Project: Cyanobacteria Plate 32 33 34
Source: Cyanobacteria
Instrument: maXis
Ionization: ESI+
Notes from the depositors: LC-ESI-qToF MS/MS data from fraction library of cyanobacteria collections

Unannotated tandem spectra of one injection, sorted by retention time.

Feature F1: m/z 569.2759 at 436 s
**top, over 70%** 567.2953 / 569.2755
**high, 30 to 70%** 371.2250
**mid, 10 to 30%** 372.2315 / 421.2352 / 423.2192 / 424.2191 / 479.2440 / 494.2649 / 496.2501
**low, up to 10%** 453.2292 / 481.2202 / 538.2551 / 541.2778

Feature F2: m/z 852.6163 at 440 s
**top, over 70%** 852.6168
**low, up to 10%** 100.1117 / 109.1008 / 215.1523 / 448.3451 / 561.3869 / 850.5230

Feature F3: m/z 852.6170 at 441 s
**top, over 70%** 852.6154
**low, up to 10%** 123.1075 / 190.1242 / 671.5038 / 848.5322 / 850.4653 / 850.5199

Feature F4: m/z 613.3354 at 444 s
**top, over 70%** 491.2971 / 613.3349
**high, 30 to 70%** 395.3669
**mid, 10 to 30%** 492.3042 / 493.3029
**low, up to 10%** 145.1036 / 151.1141 / 187.1511 / 246.1502 / 256.2629 / 358.2052 / 379.1799 / 396.3620 / 596.4304

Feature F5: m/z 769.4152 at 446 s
**top, over 70%** 769.4147
**mid, 10 to 30%** 417.3438
**low, up to 10%** 173.1357 / 395.3653 / 418.3461 / 539.2875 / 595.3195 / 626.4046 / 690.4816 / 766.4171 / 767.4726

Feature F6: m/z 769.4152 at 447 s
**top, over 70%** 769.4150
**mid, 10 to 30%** 417.3500
**low, up to 10%** 115.0756 / 158.0948 / 295.1126 / 413.2549 / 418.3492 / 481.2537 / 750.5217 / 765.4808 / 765.5300 / 766.5035 / 767.4614 / 767.5031

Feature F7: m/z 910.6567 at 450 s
**top, over 70%** 910.6574
**low, up to 10%** 285.1228 / 323.1958 / 451.2712 / 889.6833 / 906.5298 / 907.6016 / 908.4484 / 908.5246 / 908.5745

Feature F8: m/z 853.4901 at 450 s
**top, over 70%** 853.4890
**low, up to 10%** 244.0785 / 263.1548 / 374.3067 / 385.1428 / 851.5414

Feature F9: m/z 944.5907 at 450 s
**top, over 70%** 149.0590 / 944.5912
**mid, 10 to 30%** 150.0648 / 233.1943 / 277.2118 / 941.4596
**low, up to 10%** 105.0313 / 133.0841 / 175.0937 / 345.1579 / 423.1946 / 517.3444 / 541.2520 / 942.4882

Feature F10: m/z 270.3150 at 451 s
**top, over 70%** 229.2163
**mid, 10 to 30%** 211.2056 / 230.2196 / 247.2262 / 270.3155
**low, up to 10%** 103.0751 / 145.1210 / 173.1546 / 193.1931 / 248.2289

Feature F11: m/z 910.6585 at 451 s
**top, over 70%** 910.6592
**low, up to 10%** 313.2661 / 374.2982 / 908.6216

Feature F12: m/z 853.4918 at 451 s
**top, over 70%** 853.4927
**low, up to 10%** 141.0677 / 289.1016 / 374.2963 / 383.2002 / 494.2810 / 503.3415 / 686.4234 / 850.5117 / 851.5477

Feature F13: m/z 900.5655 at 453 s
**top, over 70%** 149.0593 / 900.5674
**mid, 10 to 30%** 105.0336 / 150.0641 / 233.1894 / 277.2153
**low, up to 10%** 115.0757 / 147.0798 / 151.0639 / 165.0905 / 209.1183 / 374.3029 / 375.3016 / 898.5751

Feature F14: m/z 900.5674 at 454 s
**top, over 70%** 149.0596
**high, 30 to 70%** 900.5679
**mid, 10 to 30%** 150.0626 / 233.1902 / 277.2147
**low, up to 10%** 105.0332 / 121.0645 / 133.0853 / 147.0807 / 165.0895 / 193.0861 / 234.1931

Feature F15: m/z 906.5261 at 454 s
**top, over 70%** 906.5247
**mid, 10 to 30%** 149.0597 / 902.5674 / 903.5753
**low, up to 10%** 150.0624 / 179.1081 / 233.1898 / 234.1996 / 277.2149 / 374.3016 / 555.3270 / 889.5278 / 901.5742 / 902.7123

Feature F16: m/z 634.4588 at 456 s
**top, over 70%** 634.4576
**high, 30 to 70%** 613.4765 / 614.4825
**mid, 10 to 30%** 96.0445 / 144.0649 / 145.0686 / 350.2729 / 615.4807 / 632.4718
**low, up to 10%** 126.0519 / 338.2643 / 339.2683 / 342.2216 / 398.2908

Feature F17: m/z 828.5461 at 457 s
**top, over 70%** 828.5460
**mid, 10 to 30%** 374.2950
**low, up to 10%** 115.0743 / 181.1225 / 196.1339 / 352.3175 / 355.2697 / 468.3527 / 825.5031 / 826.5288

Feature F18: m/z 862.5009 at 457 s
**top, over 70%** 862.5014
**mid, 10 to 30%** 149.0575 / 858.5409
**low, up to 10%** 150.0622 / 196.1305 / 233.1869 / 271.2037 / 374.2969 / 375.3018 / 463.3180 / 511.2823 / 859.5566 / 860.5311

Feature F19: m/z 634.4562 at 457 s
**top, over 70%** 634.4556
**high, 30 to 70%** 613.4765
**mid, 10 to 30%** 144.0637 / 320.2545 / 614.4800 / 615.4811 / 632.3278
**low, up to 10%** 332.2585 / 339.2666 / 374.3028 / 398.2856 / 613.5926 / 631.4790 / 632.4995

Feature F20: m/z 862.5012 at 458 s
**top, over 70%** 862.5026
**mid, 10 to 30%** 149.0595
**low, up to 10%** 105.0304 / 135.0872 / 150.0631 / 233.1936 / 277.2140 / 278.2170 / 433.3375 / 858.5458 / 859.5471 / 860.5638

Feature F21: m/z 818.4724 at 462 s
**top, over 70%** 818.4732
**low, up to 10%** 121.0984 / 149.0597 / 150.0630 / 151.0665 / 233.1514 / 234.1933 / 275.1976 / 696.4485 / 814.5200 / 815.5219 / 815.8630 / 816.5176 / 816.5929

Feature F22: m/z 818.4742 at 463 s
**top, over 70%** 818.4745
**low, up to 10%** 137.0998 / 149.0591 / 150.0627 / 191.1033 / 233.1895 / 234.1948 / 275.0888 / 803.4935 / 814.5253 / 815.5162 / 816.3055

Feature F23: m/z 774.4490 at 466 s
**top, over 70%** 774.4480
**mid, 10 to 30%** 149.0586
**low, up to 10%** 150.0648 / 151.0665 / 251.2039 / 287.1430 / 509.2708 / 523.4114 / 575.4368 / 770.4919 / 771.4963 / 772.4908

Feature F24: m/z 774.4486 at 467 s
**top, over 70%** 774.4492
**low, up to 10%** 149.0596 / 150.0623 / 234.1899 / 278.2235 / 509.2710 / 770.4920 / 771.4949 / 772.5034

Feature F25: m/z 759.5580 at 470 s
**top, over 70%** 759.5593
**low, up to 10%** 135.1195 / 205.1551 / 682.4409 / 757.4830

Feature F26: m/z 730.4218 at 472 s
**top, over 70%** 730.4218
**low, up to 10%** 105.0331 / 129.0914 / 149.0600 / 150.0618 / 374.3047 / 607.3764 / 726.4648 / 727.4719 / 728.4656

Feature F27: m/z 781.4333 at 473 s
**top, over 70%** 781.4325
**low, up to 10%** 95.0845 / 131.1036 / 180.0848 / 251.1216 / 252.2267 / 275.2068 / 288.2296 / 374.3064 / 425.2089 / 539.2889 / 763.5356 / 778.4725 / 779.4807

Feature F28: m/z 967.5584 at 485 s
**top, over 70%** 967.5593
**low, up to 10%** 129.0890 / 155.0686 / 281.2284 / 964.4971

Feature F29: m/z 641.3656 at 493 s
**top, over 70%** 641.3665
**low, up to 10%** 125.0947 / 133.0996 / 144.0642 / 147.1176 / 149.0605 / 315.1707 / 319.2286 / 322.1054 / 391.1635 / 540.4467 / 638.4192 / 639.0256 / 639.4016

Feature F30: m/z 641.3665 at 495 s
**top, over 70%** 641.3652
**low, up to 10%** 149.0612 / 150.0603 / 175.1183 / 197.1361 / 198.1357 / 257.2099 / 273.1879 / 292.0948 / 313.2703 / 323.1059 / 529.2410 / 638.4179 / 639.4572

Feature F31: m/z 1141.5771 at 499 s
**top, over 70%** 1141.5707
**mid, 10 to 30%** 183.1008 / 184.1068 / 323.1478 / 523.2521 / 541.2641 / 623.3076 / 624.3043 / 641.3132 / 723.3564 / 741.3680
**low, up to 10%** 423.1990 / 823.4100 / 923.4563

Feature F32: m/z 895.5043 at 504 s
**top, over 70%** 895.5026
**low, up to 10%** 115.0756 / 142.9393 / 377.2706 / 540.2863 / 891.5508 / 892.5689 / 893.4836 / 893.5514

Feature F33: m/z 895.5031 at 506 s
**top, over 70%** 895.5045
**low, up to 10%** 891.5529 / 892.5605 / 893.5608

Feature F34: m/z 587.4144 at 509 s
**top, over 70%** 587.4122
**low, up to 10%** 147.1000 / 411.3615 / 568.4128 / 572.4717 / 585.4268

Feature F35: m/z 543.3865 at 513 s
**top, over 70%** 543.3881
**low, up to 10%** 157.1003 / 193.1183 / 425.3409

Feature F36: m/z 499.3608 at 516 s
**top, over 70%** 499.3604
**low, up to 10%** 105.0703 / 156.1412 / 177.0769 / 200.1690 / 243.1301 / 497.3283

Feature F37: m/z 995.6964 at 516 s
**top, over 70%** 200.1647
**mid, 10 to 30%** 156.1369 / 201.1683 / 995.7011
**low, up to 10%** 186.0759 / 993.5456

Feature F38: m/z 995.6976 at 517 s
**top, over 70%** 200.1642
**mid, 10 to 30%** 201.1694 / 995.6948
**low, up to 10%** 133.0847 / 144.1029 / 145.1018 / 233.1888 / 244.1926 / 349.1371

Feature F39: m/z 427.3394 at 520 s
**top, over 70%** 427.3388
**mid, 10 to 30%** 425.2958
**low, up to 10%** 189.0994 / 191.1809 / 348.3259 / 385.2266 / 409.3348 / 411.3684

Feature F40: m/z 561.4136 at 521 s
**top, over 70%** 561.4130
**mid, 10 to 30%** 333.2056
**low, up to 10%** 95.0865 / 142.9386 / 149.1353 / 277.2044 / 289.1389 / 315.1923 / 334.2036 / 335.2086 / 411.3611 / 559.1299 / 559.3597 / 559.4048

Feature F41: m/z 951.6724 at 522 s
**top, over 70%** 200.1653
**mid, 10 to 30%** 201.1678 / 951.6720
**low, up to 10%** 144.1020

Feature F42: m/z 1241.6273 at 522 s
**top, over 70%** 1241.6317
**high, 30 to 70%** 183.1010
**mid, 10 to 30%** 201.1144 / 202.1156 / 523.2560 / 541.2668 / 623.3091 / 723.3489 / 741.3718 / 1237.6741
**low, up to 10%** 283.1487 / 423.1973 / 724.3702 / 823.4080

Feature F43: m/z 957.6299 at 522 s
**top, over 70%** 957.6310
**high, 30 to 70%** 200.1636
**mid, 10 to 30%** 107.0849 / 201.1674 / 275.2048 / 489.3464 / 561.4186 / 562.4185 / 952.6945 / 953.6729 / 955.5825
**low, up to 10%** 275.1643 / 337.2732 / 955.5352

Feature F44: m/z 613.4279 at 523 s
**top, over 70%** 613.4282
**mid, 10 to 30%** 309.2761
**low, up to 10%** 105.0681 / 109.1028 / 134.1029 / 183.1099 / 283.1617 / 307.0781 / 310.2824 / 413.3744 / 592.4515 / 610.2603 / 610.4792 / 611.4370

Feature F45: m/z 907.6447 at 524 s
**top, over 70%** 200.1644
**mid, 10 to 30%** 201.1673 / 907.6455
**low, up to 10%** 156.1380 / 233.1893 / 325.2343

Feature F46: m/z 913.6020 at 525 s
**top, over 70%** 913.6049
**high, 30 to 70%** 200.1641
**mid, 10 to 30%** 201.1656 / 910.6533
**low, up to 10%** 135.0787 / 202.1654 / 463.2719 / 909.6565

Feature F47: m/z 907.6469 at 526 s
**top, over 70%** 200.1650
**mid, 10 to 30%** 907.6453
**low, up to 10%** 156.1390 / 201.1682

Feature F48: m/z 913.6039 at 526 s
**top, over 70%** 913.6024
**mid, 10 to 30%** 200.1652 / 201.1674 / 909.6475
**low, up to 10%** 142.9378 / 144.1008 / 156.1344 / 189.0950 / 202.1691 / 233.1900 / 275.1664 / 908.6414 / 909.5298 / 910.6548

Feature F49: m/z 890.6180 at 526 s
**top, over 70%** 200.1640
**mid, 10 to 30%** 201.1678
**low, up to 10%** 269.0027 / 325.2359 / 326.2322 / 887.5586 / 890.6266

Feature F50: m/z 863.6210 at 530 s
**top, over 70%** 200.1651
**mid, 10 to 30%** 201.1679 / 863.6208

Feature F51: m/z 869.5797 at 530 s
**top, over 70%** 869.5790
**mid, 10 to 30%** 200.1648 / 201.1682
**low, up to 10%** 156.1367 / 157.1443 / 202.1680 / 246.1952 / 315.1860 / 849.5947 / 865.6276 / 866.6118 / 867.3473 / 867.4975 / 867.5498

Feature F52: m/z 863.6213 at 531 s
**top, over 70%** 200.1657
**mid, 10 to 30%** 201.1682 / 863.6215
**low, up to 10%** 156.1380

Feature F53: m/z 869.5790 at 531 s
**top, over 70%** 869.5795
**mid, 10 to 30%** 200.1651 / 201.1677
**low, up to 10%** 156.1388 / 169.0977 / 202.1722 / 207.0658 / 233.1892 / 275.1650 / 848.5950 / 865.6302 / 866.5481 / 866.6302 / 867.6155

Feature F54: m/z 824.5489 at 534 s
**top, over 70%** 824.5485
**mid, 10 to 30%** 200.1640
**low, up to 10%** 144.0713 / 144.1015 / 156.1387 / 157.1391 / 201.1662 / 221.1949 / 397.3325 / 579.3580 / 803.5698 / 820.5998 / 821.6034 / 822.6008

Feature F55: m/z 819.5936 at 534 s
**top, over 70%** 200.1651
**mid, 10 to 30%** 201.1671 / 819.5944
**low, up to 10%** 156.1380 / 802.5613

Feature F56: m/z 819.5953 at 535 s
**top, over 70%** 200.1657
**mid, 10 to 30%** 201.1680 / 819.5942
**low, up to 10%** 156.1381 / 802.5695

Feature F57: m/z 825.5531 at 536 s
**top, over 70%** 825.5540
**mid, 10 to 30%** 200.1647
**low, up to 10%** 201.1669 / 202.1685 / 208.1741 / 271.1497 / 275.1684 / 397.3245 / 804.5859 / 821.5955 / 822.6047 / 823.4786 / 823.6084 / 823.7420

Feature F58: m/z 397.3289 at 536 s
**top, over 70%** 397.3290
**mid, 10 to 30%** 296.2932
**low, up to 10%** 147.1183 / 377.2240 / 395.3179 / 395.3652

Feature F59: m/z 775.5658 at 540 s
**top, over 70%** 200.1647
**mid, 10 to 30%** 201.1678 / 775.5646
**low, up to 10%** 156.1374 / 758.5363 / 759.5431

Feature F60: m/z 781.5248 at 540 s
**top, over 70%** 781.5251
**mid, 10 to 30%** 200.1630
**low, up to 10%** 201.1669 / 202.1677 / 266.1730 / 285.1511 / 607.3856 / 692.5438 / 760.5486 / 761.5439 / 777.5703 / 778.5752 / 779.1527 / 779.5184

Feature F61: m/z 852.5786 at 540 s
**top, over 70%** 259.1694
**mid, 10 to 30%** 260.1687 / 852.5815
**low, up to 10%** 162.1043 / 163.1126 / 303.1921 / 525.3134

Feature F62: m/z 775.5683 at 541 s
**top, over 70%** 200.1655
**high, 30 to 70%** 775.5670
**mid, 10 to 30%** 201.1684
**low, up to 10%** 156.1383 / 758.5408

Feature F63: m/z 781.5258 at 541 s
**top, over 70%** 781.5261
**low, up to 10%** 200.1646 / 201.1688 / 202.1698 / 607.3793 / 760.5471 / 761.5600 / 777.5661 / 778.5705

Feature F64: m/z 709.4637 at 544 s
**top, over 70%** 709.4634
**low, up to 10%** 165.0925 / 695.4203 / 706.4456 / 707.4556

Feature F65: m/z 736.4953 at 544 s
**top, over 70%** 736.4970
**mid, 10 to 30%** 200.1644
**low, up to 10%** 70.9056 / 173.1322 / 180.0887 / 201.1659 / 563.3555 / 618.4352 / 714.5625 / 715.5165 / 716.5156 / 732.5415 / 733.5431 / 734.5469

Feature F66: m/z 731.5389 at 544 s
**top, over 70%** 200.1649
**mid, 10 to 30%** 201.1678 / 714.5140 / 731.5413
**low, up to 10%** 156.1370 / 715.5151

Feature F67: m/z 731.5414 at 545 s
**top, over 70%** 200.1650
**high, 30 to 70%** 731.5403
**mid, 10 to 30%** 201.1680 / 714.5146
**low, up to 10%** 156.1374 / 715.5163

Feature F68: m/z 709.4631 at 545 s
**top, over 70%** 709.4637
**mid, 10 to 30%** 200.1660
**low, up to 10%** 172.1219 / 173.1329 / 183.1153 / 220.0844 / 550.3990 / 705.4968 / 706.4464 / 707.4973

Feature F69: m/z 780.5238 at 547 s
**top, over 70%** 780.5226
**high, 30 to 70%** 200.1661
**low, up to 10%** 149.0993 / 180.0846 / 201.1665 / 269.2259 / 469.2773 / 759.5375 / 776.5692 / 777.5637 / 778.5612 / 778.6718

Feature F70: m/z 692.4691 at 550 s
**top, over 70%** 692.4693
**low, up to 10%** 200.1638 / 201.1682 / 357.2402 / 600.3411 / 671.4818 / 672.4954 / 678.6311 / 689.5067 / 690.5072

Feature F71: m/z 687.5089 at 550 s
**top, over 70%** 200.1650
**high, 30 to 70%** 687.5137
**mid, 10 to 30%** 201.1678 / 670.4876 / 671.4906
**low, up to 10%** 156.1381 / 672.4912

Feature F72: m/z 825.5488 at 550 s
**top, over 70%** 825.5478
**high, 30 to 70%** 200.1647 / 209.1181 / 623.3765
**mid, 10 to 30%** 149.0897 / 180.0860 / 201.1629 / 237.1119 / 293.1714 / 341.2933 / 367.2455 / 407.2805 / 624.3683 / 822.4890

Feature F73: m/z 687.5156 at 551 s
**top, over 70%** 200.1651
**mid, 10 to 30%** 201.1677 / 670.4875 / 687.5153
**low, up to 10%** 156.1383 / 671.4929

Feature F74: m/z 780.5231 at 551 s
**top, over 70%** 780.5231
**mid, 10 to 30%** 200.1643 / 201.1664 / 765.5246
**low, up to 10%** 147.0809 / 161.0958 / 177.0909 / 180.0858 / 190.1049 / 310.2388 / 351.2039 / 579.3490 / 766.5237 / 776.5722

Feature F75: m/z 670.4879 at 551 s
**top, over 70%** 200.1642
**mid, 10 to 30%** 201.1675 / 670.4882
**low, up to 10%** 144.0655 / 156.1392 / 655.5247

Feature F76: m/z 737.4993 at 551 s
**top, over 70%** 737.5008
**low, up to 10%** 87.0470 / 146.0907 / 172.0979 / 173.1349 / 200.1675 / 201.1677 / 285.2475 / 325.2431 / 733.5474 / 735.3691 / 735.4810

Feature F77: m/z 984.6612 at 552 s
**top, over 70%** 233.1538
**high, 30 to 70%** 277.1800
**mid, 10 to 30%** 234.1584 / 984.6576
**low, up to 10%** 165.0890 / 177.1687 / 278.1847 / 321.2039

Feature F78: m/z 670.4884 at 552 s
**top, over 70%** 200.1650
**mid, 10 to 30%** 144.0658 / 201.1668 / 655.5260 / 670.4824
**low, up to 10%** 96.0445 / 144.1054 / 184.1690 / 338.2667 / 350.2668 / 398.2832

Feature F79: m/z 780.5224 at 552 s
**top, over 70%** 780.5229
**mid, 10 to 30%** 200.1668 / 201.1665 / 765.5186
**low, up to 10%** 161.0988 / 202.1683 / 292.1347 / 334.2765 / 451.3095 / 471.3250 / 579.3500 / 766.5358 / 776.5688 / 777.5164

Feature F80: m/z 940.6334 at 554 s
**top, over 70%** 233.1539
**mid, 10 to 30%** 234.1570 / 277.1812 / 278.1834 / 940.6371

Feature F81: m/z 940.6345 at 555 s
**top, over 70%** 233.1539
**mid, 10 to 30%** 234.1573 / 277.1796 / 940.6342
**low, up to 10%** 235.1561 / 278.1831

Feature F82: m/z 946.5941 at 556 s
**top, over 70%** 946.5916
**high, 30 to 70%** 233.1566
**mid, 10 to 30%** 234.1569 / 235.1603 / 941.6355 / 942.6418 / 943.5955 / 943.6385

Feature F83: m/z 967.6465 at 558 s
**top, over 70%** 216.1421
**mid, 10 to 30%** 217.1450 / 967.6511
**low, up to 10%** 218.1391 / 219.1420 / 963.5623

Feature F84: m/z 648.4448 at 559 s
**top, over 70%** 648.4445
**low, up to 10%** 151.1325 / 200.1666 / 201.1712 / 217.1046 / 241.1286 / 329.1776 / 356.1883 / 398.2495 / 424.2111 / 475.2973 / 476.2917 / 645.4831 / 646.4941

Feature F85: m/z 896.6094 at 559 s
**top, over 70%** 233.1540
**mid, 10 to 30%** 234.1571 / 277.1795 / 896.6074
**low, up to 10%** 278.1845

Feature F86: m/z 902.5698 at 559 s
**top, over 70%** 902.5662
**mid, 10 to 30%** 233.1531 / 234.1574 / 235.1584 / 899.6103
**low, up to 10%** 121.0657 / 277.1830 / 898.6141 / 900.6264

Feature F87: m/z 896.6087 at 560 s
**top, over 70%** 233.1535
**mid, 10 to 30%** 234.1573 / 277.1806 / 896.6080
**low, up to 10%** 235.1588

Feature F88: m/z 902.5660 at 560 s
**top, over 70%** 902.5676
**mid, 10 to 30%** 149.1352 / 216.1423 / 233.1506 / 234.1556 / 898.6245 / 899.3735 / 899.6210
**low, up to 10%** 477.3010 / 567.4212

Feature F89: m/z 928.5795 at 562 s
**top, over 70%** 216.1418 / 928.5770
**high, 30 to 70%** 217.1431
**mid, 10 to 30%** 218.1383 / 924.6279 / 925.6315
**low, up to 10%** 217.1773 / 713.4453 / 714.4420 / 740.4604

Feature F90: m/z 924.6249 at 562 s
**top, over 70%** 216.1418
**mid, 10 to 30%** 217.1440 / 924.6235
**low, up to 10%** 218.1374

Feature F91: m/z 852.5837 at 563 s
**top, over 70%** 233.1539
**mid, 10 to 30%** 234.1580 / 277.1808 / 852.5800
**low, up to 10%** 278.1814
